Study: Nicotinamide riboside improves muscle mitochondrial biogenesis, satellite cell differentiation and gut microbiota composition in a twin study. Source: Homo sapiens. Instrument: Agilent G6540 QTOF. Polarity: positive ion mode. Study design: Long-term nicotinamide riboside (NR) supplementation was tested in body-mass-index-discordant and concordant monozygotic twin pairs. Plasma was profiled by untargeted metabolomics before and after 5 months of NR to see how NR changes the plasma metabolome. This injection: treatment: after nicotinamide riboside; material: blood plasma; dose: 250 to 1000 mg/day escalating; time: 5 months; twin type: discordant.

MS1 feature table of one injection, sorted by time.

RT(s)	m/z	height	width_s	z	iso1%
301	781.636	7.5e2	31	-	-
301	185.165	4.6e2	7	-	-
301	114.092	4.2e2	21	-	-
301	363.307	3.9e2	3	-	-
301	155.119	3.7e2	7	-	-
301	208.168	3.5e2	9	-	-
302	152.947	6.5e2	11	-	-
302	227.154	6.5e2	6	-	-
302	128.080	5.9e2	9	-	-
302	181.134	4.7e2	8	-	-
302	285.297	4.2e2	23	-	-
302	162.125	3.9e2	24	-	-
302	182.081	3.8e2	6	-	-
302	754.617	7.0e2	12	-	-
302	210.163	5.8e2	4	-	-
302	199.125	5.7e2	9	-	-
302	166.086	3.8e2	15	-	-
302	517.387	3.4e2	6	-	-
302	166.121	3.3e2	15	-	-
303	565.564	5.8e2	31	-	-
303	268.159	4.3e2	6	-	-
303	313.365	4.0e2	13	-	-
303	180.103	3.7e2	4	-	-
304	222.149	6.4e2	4	-	-
304	114.055	5.5e2	10	-	-
304	190.107	3.8e2	4	-	-
304	484.398	3.4e2	7	-	-
304	113.070	3.7e2	10	-	-
304	472.375	3.6e2	13	-	-
305	300.204	7.2e2	7	-	-
305	209.135	5.8e2	6	-	-
305	288.228	5.8e2	4	-	-
305	312.237	4.7e2	5	-	-
305	430.158	4.6e2	6	-	-
305	557.444	4.2e2	16	-	-
305	786.598	4.0e2	26	-	-
306	428.387	5.3e2	9	-	-
306	234.148	5.2e2	12	-	-
306	298.220	4.8e2	7	-	-
306	133.076	4.7e2	16	-	-
306	276.192	4.3e2	4	-	-
306	488.274	4.1e2	8	-	-
306	755.621	3.7e2	13	-	-
306	300.287	3.5e2	5	-	-
306	378.328	4.7e2	7	-	-
306	131.163	4.6e2	15	-	-
306	158.154	4.0e2	10	-	-
306	197.130	3.7e2	7	-	-
306	213.119	3.7e2	5	-	-
307	174.124	7.2e2	21	-	-
307	279.159	6.9e2	10	-	-
307	435.321	6.8e2	48	-	-
307	336.314	5.7e2	6	-	-
307	143.081	5.3e2	7	-	-
307	136.112	5.3e2	7	-	-
307	128.081	5.1e2	11	-	-
307	425.362	4.3e2	9	-	-
307	250.178	6.6e2	18	-	-
307	92.933	6.1e2	12	-	-
307	344.226	5.3e2	5	-	-
308	178.123	6.8e2	5	-	-
308	615.487	5.9e2	9	-	-
308	388.252	4.3e2	6	-	-
308	794.653	3.6e2	2	-	-
309	86.096	4.2e2	5	-	-
309	238.172	4.2e2	6	-	-
309	628.493	5.7e2	20	-	-
309	141.102	4.5e2	17	-	-
309	354.340	3.8e2	4	-	-
309	430.162	3.4e2	4	-	-
309	114.065	3.4e2	9	-	-
310	288.227	5.4e2	5	-	-
310	322.285	5.1e2	14	-	-
310	152.073	4.5e2	9	-	-
310	406.328	4.1e2	5	-	-
310	183.945	4.0e2	6	-	-
310	396.332	3.6e2	6	-	-
310	210.112	3.6e2	6	-	-
310	312.242	3.4e2	4	-	-
310	224.094	6.5e2	8	-	-
310	115.088	5.1e2	4	-	-
310	400.219	4.5e2	10	-	-
310	144.102	3.6e2	6	-	-
311	413.269	5.1e2	8	-	-
311	256.178	5.0e2	4	-	-
311	281.199	4.8e2	6	-	-
311	171.149	4.4e2	13	-	-
311	222.149	3.9e2	7	-	-
312	337.142	5.2e2	20	-	-
312	679.511	3.8e2	10	-	-
312	402.228	3.7e2	6	-	-
312	440.379	3.5e2	6	-	-
312	276.196	4.9e2	4	-	-
312	153.101	3.9e2	21	-	-
313	428.381	6.4e2	6	-	-
313	226.180	6.0e2	8	-	-
313	378.323	5.4e2	9	-	-
313	303.138	5.3e2	6	-	-
313	400.214	3.9e2	9	-	-
313	111.091	3.8e2	12	-	-
313	212.118	3.4e2	9	-	-
313	644.493	5.5e2	13	-	-
313	522.352	3.8e2	7	-	-
313	125.070	3.6e2	7	-	-
313	131.082	3.6e2	7	-	-
314	132.066	4.3e2	8	-	-
314	111.056	3.7e2	5	-	-
314	365.346	3.5e2	7	-	-
315	488.267	7.6e2	12	-	-
315	444.244	5.9e2	38	-	-
315	784.525	5.9e2	10	1	44
315	312.236	5.4e2	7	-	-
315	116.071	4.5e2	10	-	-
315	57.034	4.3e2	10	-	-
315	398.369	3.6e2	13	-	-
315	265.163	3.4e2	4	-	-
315	272.234	6.3e2	13	-	-
315	89.070	4.0e2	8	-	-
315	437.342	3.5e2	7	-	-
316	300.199	6.8e2	12	-	-
316	126.056	4.3e2	12	-	-
316	281.194	4.1e2	3	-	-
316	923.007	4.0e2	17	-	-
316	148.096	3.6e2	5	-	-
316	179.126	3.5e2	7	-	-
317	361.146	5.7e2	13	-	-
317	135.043	4.4e2	8	-	-
317	285.300	4.3e2	5	-	-
317	750.561	3.9e2	10	-	-
317	107.070	3.6e2	6	-	-
317	283.176	3.5e2	7	-	-
317	147.984	7.4e2	4	-	-
317	79.989	5.5e2	27	-	-
317	157.133	5.2e2	21	-	-
317	59.060	4.5e2	18	-	-
317	541.448	4.2e2	15	-	-
317	114.056	4.1e2	7	-	-
318	209.137	5.7e2	15	-	-
318	409.372	5.6e2	10	-	-
318	513.418	4.3e2	27	-	-
318	562.307	3.9e2	5	-	-
318	166.088	5.5e2	9	-	-
318	781.644	5.0e2	2	-	-
318	234.221	3.7e2	6	-	-
319	518.280	5.5e2	9	-	-
319	251.155	4.6e2	4	-	-
319	220.932	3.3e2	6	-	-
320	256.174	5.3e2	11	-	-
320	196.097	4.7e2	7	-	-
320	298.222	4.0e2	5	-	-
320	585.473	3.8e2	10	-	-
320	644.496	3.6e2	4	-	-
320	430.227	3.4e2	10	-	-
320	266.221	5.2e2	10	-	-
320	172.955	5.0e2	6	-	-
320	381.337	4.5e2	12	-	-
320	244.262	4.1e2	8	-	-
320	169.098	4.1e2	13	-	-
320	316.322	3.9e2	4	-	-
320	337.145	3.7e2	13	-	-
320	235.133	3.6e2	8	-	-
320	601.469	3.4e2	4	-	-
321	225.130	7.5e2	12	-	-
321	576.323	6.2e2	13	-	-
321	281.194	5.6e2	2	-	-
321	197.130	5.3e2	3	-	-
321	122.055	4.7e2	10	-	-
321	171.147	4.4e2	12	-	-
321	620.350	3.9e2	13	-	-
321	141.103	5.5e2	4	-	-
322	111.091	4.9e2	7	-	-
322	156.115	3.7e2	4	-	-
323	105.074	5.7e2	22	-	-
323	609.338	4.5e2	4	-	-
323	702.535	4.1e2	12	-	-
323	517.389	4.0e2	20	-	-
323	188.164	3.7e2	10	-	-
323	212.143	7.6e2	25	-	-
323	183.114	6.0e2	7	-	-
323	363.313	5.4e2	16	-	-
323	377.322	5.3e2	8	-	-
323	276.197	4.4e2	6	-	-
323	422.342	4.1e2	7	-	-
323	125.070	3.6e2	10	-	-
324	196.122	3.9e2	5	-	-
324	234.148	3.5e2	4	-	-
324	312.236	6.3e2	7	-	-
324	474.254	3.9e2	6	-	-
324	206.033	3.7e2	7	-	-
325	114.091	5.3e2	10	-	-
325	256.266	5.1e2	7	-	-
325	322.282	4.9e2	10	-	-
325	281.198	4.7e2	4	-	-
325	288.919	4.3e2	4	-	-
325	169.097	4.2e2	9	-	-
325	222.148	3.9e2	9	-	-
326	312.325	6.5e2	10	-	-
326	224.096	4.0e2	4	-	-
326	114.065	6.5e2	10	-	-
326	336.309	6.4e2	9	-	-
